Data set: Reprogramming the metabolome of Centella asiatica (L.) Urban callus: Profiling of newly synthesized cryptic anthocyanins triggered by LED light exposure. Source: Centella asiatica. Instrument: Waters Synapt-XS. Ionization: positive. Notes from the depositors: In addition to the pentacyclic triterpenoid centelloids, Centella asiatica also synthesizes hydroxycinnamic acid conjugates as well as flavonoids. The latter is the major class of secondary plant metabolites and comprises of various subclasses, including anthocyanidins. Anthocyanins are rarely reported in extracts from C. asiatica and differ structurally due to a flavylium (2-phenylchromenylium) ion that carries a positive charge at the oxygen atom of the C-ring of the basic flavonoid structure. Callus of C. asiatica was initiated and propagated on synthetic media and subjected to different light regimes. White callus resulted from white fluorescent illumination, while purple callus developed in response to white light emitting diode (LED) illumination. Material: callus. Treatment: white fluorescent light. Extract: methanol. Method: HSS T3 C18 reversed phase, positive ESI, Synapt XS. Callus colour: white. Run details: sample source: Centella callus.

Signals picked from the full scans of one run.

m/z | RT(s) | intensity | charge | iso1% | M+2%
385.248 | 246 | 2.6e2 | - | - | -
377.114 | 246 | 3.0e2 | - | - | -
158.015 | 246 | 3.9e2 | - | - | -
205.117 | 247 | 2.5e2 | - | - | -
229.167 | 248 | 2.5e2 | - | - | -
191.009 | 248 | 2.8e2 | - | - | -
211.124 | 248 | 2.3e2 | - | - | -
228.149 | 251 | 3.0e2 | - | - | -
231.185 | 252 | 3.0e2 | - | - | -
231.189 | 252 | 2.9e2 | - | - | -
428.181 | 252 | 3.7e2 | - | - | -
200.004 | 252 | 4.8e2 | - | - | -
231.070 | 252 | 2.7e2 | - | - | -
502.190 | 253 | 3.8e2 | - | - | -
428.174 | 255 | 4.9e2 | - | - | -
158.015 | 256 | 4.6e2 | - | - | -
502.181 | 257 | 2.6e2 | - | - | -
502.193 | 257 | 2.9e2 | 1 | 29 | -
321.145 | 259 | 6.2e2 | - | - | -
191.008 | 259 | 2.8e2 | - | - | -
325.113 | 259 | 2.4e2 | - | - | -
224.146 | 260 | 3.2e2 | - | - | -
354.309 | 260 | 2.5e2 | - | - | -
231.067 | 260 | 3.8e2 | - | - | -
502.191 | 260 | 2.8e2 | - | - | -
280.119 | 262 | 2.6e2 | - | - | -
428.176 | 262 | 3.7e2 | 1 | 30 | -
277.136 | 262 | 2.4e2 | - | - | -
304.135 | 263 | 2.9e2 | - | - | -
372.122 | 263 | 2.5e2 | - | - | -
224.148 | 263 | 2.3e2 | - | - | -
525.250 | 263 | 5.5e2 | - | - | -
231.068 | 263 | 4.2e2 | - | - | -
279.117 | 264 | 8.2e2 | - | - | -
339.154 | 264 | 3.4e2 | - | - | -
354.311 | 265 | 2.4e2 | - | - | -
377.114 | 266 | 3.4e2 | - | - | -
280.118 | 266 | 2.4e2 | - | - | -
197.109 | 266 | 2.3e2 | - | - | -
245.117 | 266 | 3.8e2 | - | - | -
357.185 | 267 | 3.5e2 | 1 | 31 | -
362.141 | 267 | 3.6e2 | - | - | -
400.209 | 267 | 2.4e2 | - | - | -
249.078 | 268 | 2.5e2 | - | - | -
245.116 | 269 | 2.8e2 | - | - | -
325.117 | 269 | 3.9e2 | - | - | -
362.142 | 270 | 4.1e2 | - | - | -
304.132 | 270 | 3.2e2 | - | - | -
194.133 | 270 | 2.3e2 | - | - | -
339.157 | 271 | 3.1e2 | - | - | -
171.126 | 271 | 4.9e2 | - | - | -
158.973 | 271 | 4.2e2 | - | - | -
224.146 | 271 | 3.2e2 | - | - | -
229.136 | 271 | 3.0e2 | - | - | -
281.130 | 273 | 2.6e2 | - | - | -
229.140 | 273 | 2.5e2 | - | - | -
304.132 | 273 | 3.4e2 | - | - | -
231.068 | 274 | 5.0e2 | - | - | -
357.190 | 274 | 3.3e2 | - | - | -
377.113 | 274 | 4.7e2 | - | - | -
354.312 | 274 | 2.7e2 | - | - | -
339.154 | 274 | 3.0e2 | - | - | -
362.152 | 274 | 2.4e2 | - | - | -
488.205 | 275 | 2.6e2 | 1 | 32 | -
249.079 | 275 | 2.3e2 | - | - | -
187.141 | 275 | 2.3e2 | - | - | -
400.211 | 276 | 3.3e2 | - | - | -
474.141 | 276 | 2.5e2 | - | - | -
171.163 | 276 | 3.9e2 | - | - | -
280.120 | 277 | 3.0e2 | - | - | -
392.127 | 278 | 4.0e2 | 1 | 25 | -
502.248 | 278 | 4.4e2 | - | - | -
392.132 | 278 | 5.4e2 | - | - | -
502.232 | 279 | 4.8e2 | - | - | -
356.180 | 282 | 3.1e2 | - | - | -
238.144 | 282 | 2.3e2 | - | - | -
224.147 | 283 | 3.0e2 | - | - | -
303.126 | 284 | 2.8e2 | - | - | -
284.192 | 284 | 2.3e2 | - | - | -
194.132 | 285 | 2.3e2 | - | - | -
330.189 | 285 | 2.4e2 | - | - | -
245.169 | 286 | 2.4e2 | - | - | -
474.142 | 286 | 5.2e2 | 1 | 30 | 23
187.144 | 286 | 2.5e2 | - | - | -
361.137 | 287 | 2.7e2 | - | - | -
201.139 | 289 | 6.0e2 | - | - | -
171.164 | 291 | 2.6e2 | - | - | -
326.120 | 291 | 2.4e2 | - | - | -
326.115 | 292 | 2.8e2 | - | - | -
194.134 | 293 | 2.4e2 | - | - | -
187.143 | 293 | 2.3e2 | - | - | -
182.998 | 293 | 2.4e2 | - | - | -
280.117 | 294 | 3.0e2 | - | - | -
171.160 | 294 | 2.6e2 | - | - | -
415.098 | 296 | 2.5e2 | - | - | -
330.190 | 297 | 4.8e2 | - | - | -
191.007 | 297 | 2.8e2 | - | - | -
395.168 | 298 | 2.4e2 | - | - | -
415.096 | 298 | 2.6e2 | - | - | -
353.171 | 299 | 2.3e2 | - | - | -
